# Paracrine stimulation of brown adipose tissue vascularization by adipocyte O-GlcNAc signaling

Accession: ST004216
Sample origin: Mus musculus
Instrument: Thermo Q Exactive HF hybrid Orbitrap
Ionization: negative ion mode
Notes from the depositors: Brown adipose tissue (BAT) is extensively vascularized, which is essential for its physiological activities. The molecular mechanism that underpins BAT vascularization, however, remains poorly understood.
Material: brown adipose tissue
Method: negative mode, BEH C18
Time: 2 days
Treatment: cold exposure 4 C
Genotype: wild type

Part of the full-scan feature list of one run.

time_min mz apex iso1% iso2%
0.04 75.0087 2.6e5 - -
0.06 75.0087 3.1e5 - -
0.06 112.9857 6.9e4 - -
0.07 130.9923 7.9e4 - -
0.10 130.9923 8.8e4 - -
0.10 145.0507 1.6e4 - -
0.13 75.0087 3.1e5 - -
0.13 146.9661 2.9e5 - -
0.17 75.0087 2.7e5 - -
0.18 112.9857 6.8e4 - -
0.19 179.0561 1.5e4 - -
0.21 105.0193 3.7e4 - -
0.22 130.9923 8.7e4 - -
0.22 146.9614 6.4e4 - -
0.23 75.0087 3.0e5 - -
0.26 145.0507 1.5e4 - -
0.29 122.0248 1.1e5 - -
0.30 88.9880 1.1e5 - -
0.30 130.9923 8.8e4 - -
0.31 75.0087 2.9e5 - -
0.31 105.0193 3.9e4 5 -
0.35 126.9051 1.3e5 - -
0.36 161.0457 7.8e4 - -
0.37 119.9470 3.7e4 - -
0.37 121.9441 1.3e4 - -
0.40 75.0087 3.0e5 - -
0.41 88.9880 1.1e5 - -
0.41 134.0473 1.3e4 - -
0.41 105.0193 4.1e4 - -
0.44 122.0248 1.1e5 - -
0.46 145.0507 1.4e4 - -
0.47 146.9661 2.8e5 - -
0.48 208.9364 2.7e4 - -
0.49 146.9613 5.6e4 - -
0.54 308.0985 1.5e4 - -
0.54 172.9580 1.4e4 - -
0.54 111.0083 4.6e4 - -
0.54 145.0507 1.6e4 - -
0.55 75.0087 3.2e5 - -
0.55 217.0159 1.4e5 - -
0.55 422.0871 1.0e5 21 -
0.55 85.0294 3.1e4 - -
0.57 219.0116 2.4e5 - -
0.57 87.0087 1.9e5 - -
0.57 399.0093 8.1e4 - -
0.57 250.0024 7.1e4 - -
0.57 426.0778 6.3e4 - -
0.57 303.0830 5.5e4 - -
0.57 72.9929 5.3e4 - -
0.57 497.0645 4.6e4 - -
0.57 264.9515 4.1e4 - -
0.57 150.0230 3.3e4 - -
0.58 391.0322 2.2e5 - -
0.58 289.0368 2.0e5 - -
0.58 273.0012 2.0e5 - -
0.58 288.9868 1.9e5 - -
0.58 112.0121 1.7e5 - -
0.58 372.9845 1.6e5 - -
0.58 161.0064 1.6e5 - -
0.58 370.9688 1.1e5 - -
0.58 179.0197 8.3e4 - -
0.58 349.0223 6.5e4 - -
0.58 390.0357 4.6e4 - -
0.58 166.9751 3.9e4 - -
0.58 289.9363 3.2e4 - -
0.59 116.9829 1.8e5 - -
0.59 184.9856 1.4e5 - -
0.59 168.9813 1.4e5 - -
0.59 266.9578 1.3e5 - -
0.59 451.0490 1.2e5 - -
0.59 247.0568 5.3e4 - -
0.59 243.0620 4.7e4 - -
0.59 207.0145 4.5e4 - -
0.59 302.9662 4.5e4 - -
0.59 236.0230 3.7e4 - -
0.59 246.9390 3.3e4 - -
0.59 195.9920 3.3e5 - -
0.59 212.9804 2.7e5 - -
0.59 387.0001 1.8e5 - -
0.59 261.0723 1.2e5 - -
0.59 316.0435 9.7e4 - -
0.59 293.9922 9.5e4 - -
0.59 133.4391 9.2e4 - -
0.59 204.9988 7.8e4 - -
0.59 554.1237 5.9e4 - -
0.59 174.9884 3.0e4 - -
0.60 629.1357 3.3e5 26 -
0.60 489.0407 3.1e5 - -
0.60 319.0433 3.0e5 - -
0.60 168.9908 2.9e5 - -
0.60 230.9908 2.5e5 - -
0.60 549.0613 2.5e5 - -
0.60 72.9930 2.4e5 - -
0.60 271.9995 1.8e5 - -
0.60 326.9793 1.1e5 - -
0.60 112.9373 8.6e4 - -
0.60 118.9986 8.4e4 - -
0.60 223.0011 6.5e4 - -
0.60 222.0075 5.3e4 - -
0.60 182.5095 5.1e4 - -
0.60 166.0179 4.8e4 - -
0.61 196.9507 2.5e5 - -
0.61 260.0883 2.3e5 - -
0.61 233.0777 2.2e5 - -
0.61 178.9402 2.2e5 - -
0.61 230.0069 2.1e5 - -
0.61 231.0274 2.0e5 - -
0.61 709.1235 2.0e5 - -
0.61 271.1043 1.7e5 - -
0.61 213.0039 1.7e5 - -
0.61 348.5220 1.7e5 - -
0.61 698.0539 1.6e5 - -
0.61 219.0621 1.6e5 - -
0.61 138.9802 1.4e5 - -
0.61 80.9634 1.3e5 - -
0.61 306.0663 1.2e5 - -
0.61 239.0340 1.1e5 - -
0.61 333.5166 1.1e5 - -
0.61 284.0077 1.1e5 - -
0.61 246.0729 9.9e4 - -
0.61 190.0180 8.5e4 - -
0.61 154.9987 6.0e4 - -
0.62 196.0284 2.6e5 - -
0.62 203.0673 2.5e5 - -
0.62 185.0125 2.4e5 - -
0.62 333.0591 2.4e5 - -
0.62 668.0419 2.1e5 - -
0.62 314.0184 2.0e5 - -
0.62 306.0762 1.9e5 - -
0.62 258.0382 1.9e5 - -
0.62 308.9780 1.7e5 - -
0.62 174.0407 1.6e5 - -
0.62 243.0273 1.5e5 - -
0.62 185.0567 1.5e5 - -
0.62 247.0932 1.5e5 - -
0.62 272.0537 1.4e5 - -
0.62 274.1040 1.3e5 - -
0.62 398.0259 1.3e5 - -
0.62 371.0146 1.1e5 - -
0.62 103.0037 1.1e5 - -
0.62 585.0767 1.0e5 - -
0.62 217.0828 9.8e4 - -
0.62 288.0833 9.3e4 - -
0.62 170.0459 9.2e4 - -
0.62 313.0439 8.7e4 - -
0.62 182.0129 8.6e4 - -
0.62 189.0518 8.1e4 - -
0.63 124.9914 3.3e5 - -
0.63 199.8049 3.2e5 - -
0.63 122.9758 2.8e5 - -
0.63 414.0476 2.7e5 - -
0.63 736.1611 2.6e5 - -
0.63 220.0323 2.0e5 - -
0.63 299.0042 1.9e5 - -
0.63 253.0497 1.8e5 - -
0.63 523.0758 1.8e5 - -
0.63 302.0547 1.4e5 - -
0.63 161.0569 1.3e5 - -
0.63 303.0322 1.3e5 - -
0.63 310.0713 1.2e5 - -
0.63 176.0565 1.2e5 - -
0.63 274.1406 1.2e5 - -
0.63 260.1248 1.2e5 - -
0.63 73.0294 1.2e5 - -
0.63 302.9871 6.4e4 - -
0.63 316.0801 3.8e4 - -
0.64 501.0456 3.3e5 - -
0.64 113.0357 3.0e5 - -
0.64 106.9808 3.0e5 - -
0.64 202.0720 3.0e5 - -
0.64 126.9050 2.9e5 - -
0.64 354.0722 2.8e5 - -
0.64 447.0589 2.5e5 - -
0.64 190.0721 2.5e5 - -
0.64 308.0985 2.4e5 - -
0.64 191.0153 2.3e5 - -
0.64 152.0024 1.8e5 - -
0.64 181.0289 1.8e5 - -
0.64 612.1165 1.5e5 - -
0.64 187.0249 1.4e5 - -
0.64 449.1078 1.4e5 - -
0.64 94.9808 1.3e5 - -
0.64 190.8406 1.3e5 - -
0.64 339.0632 1.1e5 - -
0.64 81.9531 1.0e5 - -
0.64 79.9564 9.4e4 - -
0.64 533.1040 8.9e4 - -
0.64 251.0776 8.0e4 - -
0.64 191.1978 7.8e4 - -
0.64 272.0890 7.2e4 - -
0.64 190.9720 4.6e4 - -
0.65 307.0475 2.9e5 - -
0.65 123.6267 2.9e5 - -
0.65 124.3898 2.7e5 - -
0.65 337.0582 2.3e5 - -
0.65 114.0197 1.6e5 - -
0.65 124.3881 5.6e4 - -
0.66 286.0599 3.1e5 - -
0.66 233.0472 2.7e5 - -
0.66 275.0535 2.2e5 - -
